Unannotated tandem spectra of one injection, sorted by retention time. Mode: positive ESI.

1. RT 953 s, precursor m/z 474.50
119.0860:81 184.0736:540 341.0193:165 429.0880:118 445.1198:177 446.1195:90 453.1692:999 454.1713:375 455.1739:185 468.3074:246

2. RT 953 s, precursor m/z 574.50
428.1609:270 464.2825:160 483.1215:938 484.1226:361 528.1748:336 542.1924:999 543.1927:391 556.2773:417 560.2037:883 561.2026:349

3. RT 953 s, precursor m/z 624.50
355.0704:471 356.0681:167 484.1285:332 584.1522:163 610.1907:723 611.1854:504 612.1882:398 613.1823:225 616.1711:999 617.1744:440

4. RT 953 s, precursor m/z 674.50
409.1609:488 429.0886:714 652.4075:416 655.1178:365 657.3076:351 658.3543:365 659.2710:923 660.3862:480 661.2476:569 661.3894:999

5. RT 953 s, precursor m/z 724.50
701.3650:896 701.5542:671 702.3694:624 704.3879:609 705.4062:916 706.4166:450 707.4437:629 708.4554:450 711.4269:999 717.2128:451

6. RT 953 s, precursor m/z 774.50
745.4189:350 751.4604:480 752.4566:402 758.2220:801 758.4190:393 759.2298:536 760.2143:610 764.3433:330 770.5123:358 772.5515:999

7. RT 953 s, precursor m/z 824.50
425.1342:422 453.1722:446 690.3728:347 801.4073:350 806.5722:254 807.5959:254 809.2253:266 812.5500:267 814.5684:526 816.5631:999

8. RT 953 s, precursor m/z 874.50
853.1724:410 853.4252:394 855.4954:490 856.5720:581 857.5933:505 858.5867:527 860.5981:999 861.5818:865 867.4682:622 872.4295:380

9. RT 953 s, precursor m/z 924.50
694.3780:719 766.3043:783 903.5969:852 904.6086:852 905.5965:912 907.2720:822 909.2616:999 910.4173:735 921.5200:949 921.9725:919

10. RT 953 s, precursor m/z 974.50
900.1827:732 918.1473:667 961.4714:585 963.4797:928 964.5488:830 965.5206:711 966.5270:778 967.4700:812 967.5400:999 971.4703:833

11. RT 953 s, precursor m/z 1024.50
416.2138:558 1003.8160:999 1006.0844:680 1009.5887:592 1010.4540:639 1011.6071:751 1013.5932:777 1018.1190:549 1018.5764:526 1020.4194:686

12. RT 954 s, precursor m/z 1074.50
416.2133:582 942.2101:638 1052.3834:694 1054.5647:999 1055.3105:746 1060.2125:451 1061.5856:448 1062.0924:649 1062.5695:448 1072.1278:450

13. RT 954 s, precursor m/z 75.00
53.0011:116 53.0379:109 59.0487:999 60.0464:52 60.0782:56 61.0367:100 69.0420:154 70.0637:120 72.0398:87 72.0794:57

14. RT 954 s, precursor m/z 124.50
58.0662:433 59.0501:380 59.0722:155 65.0392:126 72.0831:188 73.0657:249 107.0815:105 108.0814:163 118.0880:999 121.0312:161

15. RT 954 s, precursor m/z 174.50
73.0650:222 105.0695:207 107.0479:218 135.0446:470 135.1074:250 143.0809:235 149.0238:963 158.1537:999 163.0412:315 170.0955:205

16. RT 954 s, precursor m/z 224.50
91.0526:241 93.0683:311 129.0678:333 149.0244:999 159.0640:431 165.0544:292 205.1585:907 214.2540:452 217.1096:222 220.1824:446

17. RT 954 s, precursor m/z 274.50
57.0704:45 88.0764:55 106.0872:113 149.0229:999 150.0257:93 205.0853:82 227.1990:89 256.2997:146

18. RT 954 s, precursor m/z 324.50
279.2296:999 280.2320:206 295.2166:248 297.2395:208 302.3008:673 307.2437:257 310.2320:264 312.3240:328 313.2188:193 314.3395:367

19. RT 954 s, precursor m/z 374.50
85.0290:183 149.0252:377 353.2115:565 354.2145:170 355.0777:187 358.2953:368 365.2772:192 370.2964:999 371.3034:265 372.3153:164

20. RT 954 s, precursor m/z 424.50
119.0849:825 135.0802:274 281.1380:125 387.1771:140 407.2984:252 409.1639:244 413.2842:125 414.3059:100 415.2104:999 416.2172:400

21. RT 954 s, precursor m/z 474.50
119.0855:78 184.0739:544 341.0172:204 429.0917:121 445.1208:211 453.1689:999 454.1706:265 455.1773:147 460.2689:93 468.3074:147

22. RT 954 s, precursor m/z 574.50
464.2836:254 483.1220:826 484.1234:284 485.1400:259 528.1752:393 542.1906:999 543.1974:398 556.2780:440 560.2014:840 561.2031:341

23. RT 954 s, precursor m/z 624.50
221.0853:191 355.0690:655 356.0687:231 542.1971:229 610.1830:999 611.1873:647 612.1860:525 613.1821:193 616.1660:831 617.1669:299

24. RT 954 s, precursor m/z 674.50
355.0703:665 429.0938:999 657.3397:660 659.2739:595 663.4055:953 664.3858:641 667.1833:709 668.4730:840 671.2950:665 672.2720:691

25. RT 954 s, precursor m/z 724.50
184.0728:700 701.2340:553 701.3880:609 701.5549:840 703.3240:782 705.4058:999 707.4289:571 715.2421:576 718.4041:573 720.3712:633

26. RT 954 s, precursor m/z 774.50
437.2068:606 750.4540:813 751.4406:740 758.2233:999 758.3472:579 758.5758:685 759.2245:819 760.2286:708 767.3867:966 772.5356:716

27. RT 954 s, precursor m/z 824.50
453.1696:848 532.2924:603 804.4548:712 812.5497:665 813.3004:549 813.5618:577 814.5638:886 816.5695:999 817.4288:639 817.5695:582

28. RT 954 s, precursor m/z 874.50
453.1636:382 736.3443:389 852.5005:697 856.5546:980 858.5851:369 860.5900:999 864.4434:370 864.5482:454 865.5485:702 868.4919:525

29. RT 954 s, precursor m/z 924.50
687.4004:824 768.2958:999 842.1984:894 903.5936:684 904.5977:806 920.4860:644 921.4990:955 921.9741:786 922.9761:644 924.5038:717

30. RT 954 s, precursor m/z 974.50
824.3000:497 858.2223:490 902.1794:400 918.1836:453 952.5173:408 953.4309:497 964.2072:393 966.5432:999 969.5665:521 972.5393:502

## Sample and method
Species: Homo sapiens
Instrument: TripleTOF 5600+
Study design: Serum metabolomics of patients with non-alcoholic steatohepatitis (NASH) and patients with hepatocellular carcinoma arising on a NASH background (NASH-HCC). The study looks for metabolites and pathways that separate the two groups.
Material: serum
Method: SWATH positive mode
Clinical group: NASH with hepatocellular carcinoma
Project: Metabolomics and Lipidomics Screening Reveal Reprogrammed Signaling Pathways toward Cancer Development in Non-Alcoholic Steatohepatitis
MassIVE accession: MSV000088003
